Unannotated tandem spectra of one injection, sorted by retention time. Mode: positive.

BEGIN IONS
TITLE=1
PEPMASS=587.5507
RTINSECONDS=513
587.5485 100
END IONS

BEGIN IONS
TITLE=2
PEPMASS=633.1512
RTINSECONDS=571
633.1506 100
357.0674 20
356.0695 13
223.0621 12
301.0566 9
355.0696 8
299.0587 8
225.0560 8
287.0052 7
361.0237 7
358.0672 6
285.0069 6
300.0587 6
359.0314 6
END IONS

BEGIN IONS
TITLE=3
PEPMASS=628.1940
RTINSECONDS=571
355.0690 100
223.0622 82
299.0611 68
285.0075 49
356.0689 37
359.0275 28
357.0666 26
225.0418 23
371.1012 19
300.0610 17
224.0626 16
281.0483 15
297.0821 13
286.0093 12
END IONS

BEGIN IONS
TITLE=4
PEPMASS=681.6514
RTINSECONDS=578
381.3836 100
645.6295 81
646.6327 40
382.3865 24
364.3576 19
647.6339 9
100.1115 7
663.6399 7
365.3600 5
383.3918 4
117.1385 4
681.6478 3
664.6396 3
665.6464 1
END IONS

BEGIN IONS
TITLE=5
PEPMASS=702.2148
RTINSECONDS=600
355.0692 100
573.4865 58
359.0257 49
299.0601 47
223.0621 47
356.0689 40
285.0076 31
371.1009 28
574.4914 24
225.0415 19
300.0636 17
360.0290 17
429.0869 16
357.0675 14
END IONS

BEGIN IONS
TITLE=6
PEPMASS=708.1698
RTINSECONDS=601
708.1699 100
357.0631 12
561.4882 8
583.4767 8
300.0609 8
358.0661 7
705.6215 7
301.0567 7
704.6148 6
148.9962 5
356.0690 5
END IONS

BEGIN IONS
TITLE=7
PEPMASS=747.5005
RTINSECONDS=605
148.9960 100
575.5042 63
747.4922 55
621.4865 46
745.4781 42
603.5341 35
576.5042 30
619.4705 27
599.5067 21
620.4773 19
604.5372 15
622.4829 15
263.2356 13
600.5016 13
END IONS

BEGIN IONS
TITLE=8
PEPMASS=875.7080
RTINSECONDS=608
875.7123 100
286.9908 5
305.9814 5
704.6100 3
597.4917 2
692.6517 2
441.2916 2
287.9933 2
298.9929 2
693.6616 1
743.4570 1
END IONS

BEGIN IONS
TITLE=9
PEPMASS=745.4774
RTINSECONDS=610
148.9961 100
619.4691 51
745.4785 51
621.4860 30
575.5066 27
603.5375 25
620.4713 23
601.5168 21
597.4898 20
599.5001 20
467.2511 13
604.5369 10
600.5039 9
602.5317 8
END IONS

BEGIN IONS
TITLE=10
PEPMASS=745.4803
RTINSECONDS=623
148.9961 100
745.4796 74
619.4699 73
620.4713 33
597.4873 21
621.4820 20
599.5013 14
467.2539 12
598.4907 12
465.2381 10
600.5101 9
601.5206 7
575.5035 7
603.5342 6
END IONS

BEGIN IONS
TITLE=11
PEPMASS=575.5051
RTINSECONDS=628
575.5038 100
573.4916 16
95.0845 15
147.1136 14
324.2882 13
109.0990 13
175.1490 12
239.2339 10
282.2784 10
81.0686 10
263.2321 10
310.3086 10
163.1512 6
137.1316 6
END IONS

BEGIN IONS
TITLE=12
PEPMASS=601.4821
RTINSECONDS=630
601.4830 100
321.2395 16
599.5029 5
598.4634 3
END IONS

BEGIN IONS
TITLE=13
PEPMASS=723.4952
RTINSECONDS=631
148.9958 100
597.4869 95
723.4941 70
598.4899 44
575.5040 29
599.4999 18
576.5079 12
467.2547 10
263.2362 8
337.2725 6
109.1003 5
95.0838 5
600.5082 5
443.2513 5
END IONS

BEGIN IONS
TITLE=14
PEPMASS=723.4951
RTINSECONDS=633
148.9961 100
597.4865 99
723.4943 67
598.4898 46
575.5030 32
599.4979 16
576.5062 14
467.2532 12
263.2354 7
600.5046 6
109.1000 5
337.2714 5
95.0848 5
577.5104 4
END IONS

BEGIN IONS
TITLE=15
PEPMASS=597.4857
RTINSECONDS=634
597.4882 100
321.2396 60
314.2728 55
337.2694 44
313.2745 41
341.2038 41
263.2326 40
319.2251 38
338.2795 35
149.1313 34
123.1167 29
END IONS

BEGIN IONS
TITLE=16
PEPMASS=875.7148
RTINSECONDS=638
875.7112 100
745.4798 25
746.4811 13
747.4819 4
874.1046 3
873.6066 3
305.9764 2
597.4772 2
575.5036 2
END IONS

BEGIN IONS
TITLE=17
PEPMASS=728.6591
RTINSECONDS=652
728.6636 100
599.4971 49
725.5007 47
148.9963 33
600.5043 18
577.5106 15
726.5067 11
601.5173 8
263.2309 6
151.0055 6
598.4940 6
264.2433 5
468.2484 4
337.2737 4
END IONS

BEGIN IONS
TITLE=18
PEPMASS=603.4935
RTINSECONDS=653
603.4958 100
601.5285 19
321.2429 11
322.2421 4
601.4618 4
END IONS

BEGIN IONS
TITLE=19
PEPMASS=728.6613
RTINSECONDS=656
728.6632 100
599.4976 25
148.9966 23
725.5012 19
600.5027 12
577.5106 10
601.5162 5
726.5026 5
598.4916 4
576.5048 3
337.2681 3
150.0014 3
685.4333 3
558.4789 3
END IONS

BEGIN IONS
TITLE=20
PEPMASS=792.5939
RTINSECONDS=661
792.5961 100
791.6432 2
END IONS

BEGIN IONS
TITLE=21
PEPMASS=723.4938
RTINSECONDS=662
148.9959 100
723.4938 77
597.4858 61
575.5038 31
598.4888 27
576.5060 15
467.2533 10
599.4987 6
239.2357 4
443.2526 4
468.2549 4
167.0057 4
577.5113 4
323.3304 3
END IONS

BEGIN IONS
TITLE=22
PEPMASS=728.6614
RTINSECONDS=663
728.6609 100
599.4973 10
148.9965 8
725.5002 7
600.5051 4
577.5082 3
726.5015 2
598.4893 2
685.4308 1
END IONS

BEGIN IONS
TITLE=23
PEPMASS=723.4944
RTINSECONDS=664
148.9956 100
723.4941 77
597.4854 57
575.5048 29
598.4883 27
576.5049 13
467.2549 10
599.4975 8
167.0063 5
239.2360 5
443.2520 5
577.5101 4
468.2533 3
123.1160 3
END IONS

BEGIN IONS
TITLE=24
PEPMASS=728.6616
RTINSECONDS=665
728.6617 100
599.4992 7
148.9942 6
725.5016 5
600.5070 4
577.5112 2
601.5122 2
726.5112 2
685.4401 1
598.4911 1
END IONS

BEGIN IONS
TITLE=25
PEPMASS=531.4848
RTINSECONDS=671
531.4860 100
381.7979 7
424.7951 5
336.8036 4
END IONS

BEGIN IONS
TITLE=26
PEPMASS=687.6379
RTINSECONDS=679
687.6376 100
685.4374 17
685.6174 6
685.5575 4
575.4971 3
561.4871 2
END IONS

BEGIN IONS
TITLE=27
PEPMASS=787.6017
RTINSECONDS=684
187.0354 100
787.6008 54
599.5033 15
188.0369 11
785.5453 11
623.5550 10
786.0442 7
600.5045 7
205.0424 4
624.5456 4
184.0712 3
263.2318 3
784.2148 3
END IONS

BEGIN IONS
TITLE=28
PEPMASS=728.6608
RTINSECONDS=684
728.6614 100
599.5026 65
148.9949 29
600.5070 27
725.4983 25
577.5099 11
337.2706 10
685.4375 10
726.5007 9
601.5178 9
263.2357 6
686.4429 5
95.0843 4
149.9966 4
END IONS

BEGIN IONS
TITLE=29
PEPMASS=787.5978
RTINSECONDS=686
187.0355 100
787.6005 61
599.5043 15
623.5487 14
188.0380 11
624.5544 7
786.0538 6
600.5077 6
785.5534 5
205.0440 4
124.0852 4
785.4230 3
601.5153 2
END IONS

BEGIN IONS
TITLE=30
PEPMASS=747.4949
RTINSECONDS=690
148.9960 100
747.4937 93
745.4776 83
621.4865 65
622.4893 33
599.5022 28
467.2534 22
600.5060 12
301.2090 10
623.4948 9
489.2356 7
468.2548 7
167.0064 6
325.2096 6
END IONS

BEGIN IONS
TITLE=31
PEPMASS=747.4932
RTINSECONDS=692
148.9957 100
747.4941 92
745.4753 88
621.4844 57
599.5032 28
622.4897 25
467.2534 21
600.5088 13
623.4968 8
301.2124 7
489.2372 7
468.2557 6
170.9772 5
167.0060 5
END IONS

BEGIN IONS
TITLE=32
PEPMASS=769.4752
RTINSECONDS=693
769.4742 100
325.2091 14
489.2323 14
467.2536 8
767.4598 5
468.2552 4
767.7759 4
490.2385 3
170.9765 2
327.2160 2
END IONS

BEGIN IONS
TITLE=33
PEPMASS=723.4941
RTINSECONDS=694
148.9959 100
723.4946 68
597.4852 53
575.5026 29
598.4881 23
599.5027 21
576.5087 12
467.2535 11
600.5075 8
263.2347 6
721.4769 4
167.0056 4
443.2508 4
595.4689 4
END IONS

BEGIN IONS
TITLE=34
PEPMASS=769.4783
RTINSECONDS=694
769.4745 100
325.2091 16
489.2331 14
467.2509 7
767.4649 5
170.9783 5
490.2362 3
326.2094 3
468.2551 2
237.1107 2
195.0032 2
END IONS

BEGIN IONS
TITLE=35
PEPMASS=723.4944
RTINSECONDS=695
148.9958 100
723.4943 67
597.4850 50
575.5035 28
598.4883 24
599.5012 22
576.5074 12
467.2527 11
167.0056 6
600.5051 6
263.2353 5
337.2706 4
615.4976 4
595.4684 4
END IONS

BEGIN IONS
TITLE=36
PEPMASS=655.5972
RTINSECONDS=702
377.3030 100
378.3060 40
655.6021 40
379.3094 5
283.2636 5
END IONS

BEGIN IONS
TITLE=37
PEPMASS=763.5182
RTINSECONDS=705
101.0702 100
575.5009 13
102.0723 6
761.4424 3
325.2055 3
98.0715 3
576.5102 2
489.2306 2
184.0712 2
467.2509 2
183.0366 2
END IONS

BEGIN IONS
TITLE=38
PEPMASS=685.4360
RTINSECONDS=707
685.4359 100
END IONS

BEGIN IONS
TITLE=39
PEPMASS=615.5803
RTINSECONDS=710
615.5820 100
613.4940 2
END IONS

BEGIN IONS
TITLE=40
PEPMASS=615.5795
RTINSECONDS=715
615.5798 100
615.4387 1
END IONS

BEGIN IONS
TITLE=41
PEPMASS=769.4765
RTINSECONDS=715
769.4748 100
489.2344 12
325.2114 11
467.2526 10
170.9785 4
767.4615 3
490.2375 3
468.2559 3
326.2057 2
767.7822 1
433.2094 1
327.2142 1
491.2404 1
195.0027 1
END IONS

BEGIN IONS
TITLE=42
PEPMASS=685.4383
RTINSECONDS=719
685.4362 100
615.4965 18
616.5020 9
559.5176 8
683.4481 4
683.5902 4
END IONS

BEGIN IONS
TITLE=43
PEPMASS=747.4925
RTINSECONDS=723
148.9957 100
747.4934 82
745.4756 78
621.4853 74
599.5036 30
622.4879 28
467.2545 22
600.5081 12
623.4913 9
489.2339 9
468.2548 6
301.2089 6
167.0065 6
170.9783 5
END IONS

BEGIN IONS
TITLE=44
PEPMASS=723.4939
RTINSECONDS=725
148.9956 100
723.4949 63
597.4857 52
575.5025 29
598.4894 20
599.5004 17
576.5073 11
685.4347 9
721.4836 9
443.2539 7
467.2532 7
167.0073 7
595.4688 5
600.5069 4
END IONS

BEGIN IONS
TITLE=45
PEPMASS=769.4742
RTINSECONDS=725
769.4761 100
325.2112 13
489.2350 11
467.2531 9
170.9768 4
468.2559 4
490.2411 3
433.2067 2
767.4692 2
326.2162 1
194.9997 1
END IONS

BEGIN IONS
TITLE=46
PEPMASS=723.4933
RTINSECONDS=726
148.9957 100
723.4941 67
597.4843 52
575.5031 25
598.4880 22
599.4967 14
576.5045 12
467.2515 12
685.4374 8
721.4760 7
167.0065 6
595.4683 6
600.5067 4
239.2356 4
END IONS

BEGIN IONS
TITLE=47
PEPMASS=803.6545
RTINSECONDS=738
803.6531 100
745.4719 8
101.0709 4
END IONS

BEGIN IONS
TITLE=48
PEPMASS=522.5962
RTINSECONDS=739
522.5984 100
270.3143 4
END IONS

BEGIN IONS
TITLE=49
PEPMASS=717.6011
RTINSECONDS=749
717.6017 100
467.4068 20
495.4421 15
148.9957 14
489.3890 14
575.5024 12
595.4689 10
517.4225 9
468.4116 8
573.4928 6
496.4396 5
490.3936 5
211.2038 5
597.4839 4
END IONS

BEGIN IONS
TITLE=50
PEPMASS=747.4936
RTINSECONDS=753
148.9959 100
747.4965 79
621.4847 73
599.5079 31
622.4846 28
745.4766 24
467.2520 20
467.4129 13
600.5033 11
623.4923 9
601.5121 6
495.4365 6
123.1157 6
468.2548 6
END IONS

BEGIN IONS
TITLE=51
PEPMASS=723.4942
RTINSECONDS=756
148.9953 100
723.4938 77
599.5046 52
597.4821 49
575.5035 34
598.4879 26
600.5057 20
467.2506 14
576.5062 11
337.2703 10
263.2377 10
685.4387 9
721.4718 9
595.4747 9
END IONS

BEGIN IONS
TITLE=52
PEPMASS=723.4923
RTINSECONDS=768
148.9962 100
723.4954 67
597.4843 50
575.5025 31
598.4917 26
599.5030 25
721.4808 21
685.4341 17
576.5052 11
595.4695 10
443.2540 9
467.2573 8
686.4457 8
167.0062 7
END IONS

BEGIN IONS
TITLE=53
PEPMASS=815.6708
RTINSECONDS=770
815.6747 100
321.2397 8
587.4658 5
559.4330 3
495.4290 3
588.4743 2
END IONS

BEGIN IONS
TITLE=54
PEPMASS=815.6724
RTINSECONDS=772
815.6758 100
321.2354 12
587.4676 6
495.4379 5
588.4609 3
813.6910 3
559.4313 3
745.4767 3
744.6157 2
END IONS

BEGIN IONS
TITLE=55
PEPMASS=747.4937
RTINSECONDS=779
148.9956 100
747.4936 86
745.4745 74
621.4853 68
622.4871 38
599.5018 37
467.2526 22
489.2352 13
600.5084 12
468.2542 10
623.4976 9
744.4623 7
301.2093 6
170.9766 5
END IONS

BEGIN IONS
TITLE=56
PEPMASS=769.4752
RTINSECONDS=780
769.4733 100
325.2108 14
489.2337 12
467.2557 8
467.4125 8
489.3893 6
767.4516 6
541.4219 5
170.9750 5
767.5268 5
547.4727 5
548.4701 4
326.2163 3
END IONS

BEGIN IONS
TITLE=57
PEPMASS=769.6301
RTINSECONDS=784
769.6324 100
489.2331 14
467.2510 10
519.4399 10
325.2132 7
541.4262 5
490.2399 5
569.4566 5
547.4758 4
467.4120 4
170.9787 3
194.9991 3
542.4180 3
433.2021 2
END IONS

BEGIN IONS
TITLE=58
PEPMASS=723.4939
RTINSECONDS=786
148.9958 100
723.4947 72
597.4838 55
599.5023 31
575.5013 27
598.4860 20
576.5074 15
721.4762 15
595.4727 11
467.2494 10
596.4773 8
600.5060 8
577.5102 5
263.2355 5
END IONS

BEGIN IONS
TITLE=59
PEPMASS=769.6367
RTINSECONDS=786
769.6316 100
325.2093 11
489.2420 9
467.2534 7
467.4071 7
519.4373 6
548.4751 5
489.3959 4
547.4736 4
170.9758 4
468.2536 4
490.2383 3
542.4246 3
767.4725 3
END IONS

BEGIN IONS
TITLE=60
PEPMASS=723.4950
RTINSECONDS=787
148.9960 100
723.4941 65
597.4851 47
599.5022 34
575.5018 26
598.4928 19
721.4791 15
595.4686 15
576.5070 13
600.5078 10
467.2531 9
167.0067 8
573.4857 8
337.2729 7
END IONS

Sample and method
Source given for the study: food metagenome
Instrument: maXis
Preparation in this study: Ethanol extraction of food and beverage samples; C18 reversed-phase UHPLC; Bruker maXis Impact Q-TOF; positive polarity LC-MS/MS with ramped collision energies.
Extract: ethanol
Method: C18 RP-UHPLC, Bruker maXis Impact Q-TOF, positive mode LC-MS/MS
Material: food and beverage
Project: Global Foodomics dataset 3500
